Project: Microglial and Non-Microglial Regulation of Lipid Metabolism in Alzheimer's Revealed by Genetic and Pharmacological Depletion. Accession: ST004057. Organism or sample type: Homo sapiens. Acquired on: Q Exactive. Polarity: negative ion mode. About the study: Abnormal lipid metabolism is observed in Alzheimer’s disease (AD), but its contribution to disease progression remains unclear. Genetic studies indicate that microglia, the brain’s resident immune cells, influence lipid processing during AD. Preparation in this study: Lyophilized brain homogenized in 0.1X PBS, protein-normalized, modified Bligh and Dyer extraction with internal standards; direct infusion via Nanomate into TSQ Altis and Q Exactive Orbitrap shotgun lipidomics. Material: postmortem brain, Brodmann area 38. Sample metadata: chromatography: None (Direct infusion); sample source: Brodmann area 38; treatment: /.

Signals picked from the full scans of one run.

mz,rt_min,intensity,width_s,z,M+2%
712.434,1.41,5.8e4,5,-,-
568.358,1.41,5.8e4,7,-,-
766.564,1.42,5.6e4,4,-,-
724.426,1.43,7.8e4,5,-,-
629.867,1.43,7.3e4,6,2,-
592.943,1.43,7.0e4,4,-,-
783.531,1.44,5.8e4,4,-,-
674.478,1.44,4.7e4,4,-,-
785.546,1.46,1.1e5,6,-,-
609.483,1.46,7.9e4,5,-,-
936.929,1.46,7.8e4,17,-,-
818.498,1.46,6.9e4,14,-,-
943.795,1.46,6.9e4,9,-,-
776.515,1.46,5.6e4,3,-,-
805.551,1.46,5.2e4,5,-,-
743.535,1.48,9.2e4,13,-,-
831.529,1.48,7.9e4,6,-,-
660.948,1.48,6.0e4,6,-,-
898.500,1.49,1.3e5,24,-,-
887.602,1.49,1.2e5,17,-,-
759.494,1.49,1.2e5,5,-,-
699.490,1.49,1.1e5,14,-,-
783.494,1.49,1.1e5,17,-,-
723.490,1.49,1.1e5,5,-,-
759.530,1.49,1.0e5,8,-,-
772.479,1.49,9.8e4,5,-,-
717.520,1.49,8.3e4,5,-,-
846.784,1.49,7.8e4,8,-,-
678.238,1.49,6.7e4,12,-,-
930.626,1.49,6.5e4,9,-,-
803.535,1.50,1.2e5,8,-,-
915.579,1.50,1.1e5,7,-,-
573.479,1.50,1.0e5,7,-,-
786.558,1.50,1.0e5,4,-,-
701.989,1.50,8.7e4,4,-,-
568.533,1.50,8.4e4,5,-,-
766.564,1.50,8.3e4,13,-,-
848.799,1.50,8.2e4,6,-,-
729.009,1.50,8.2e4,3,-,-
889.569,1.50,7.9e4,6,-,-
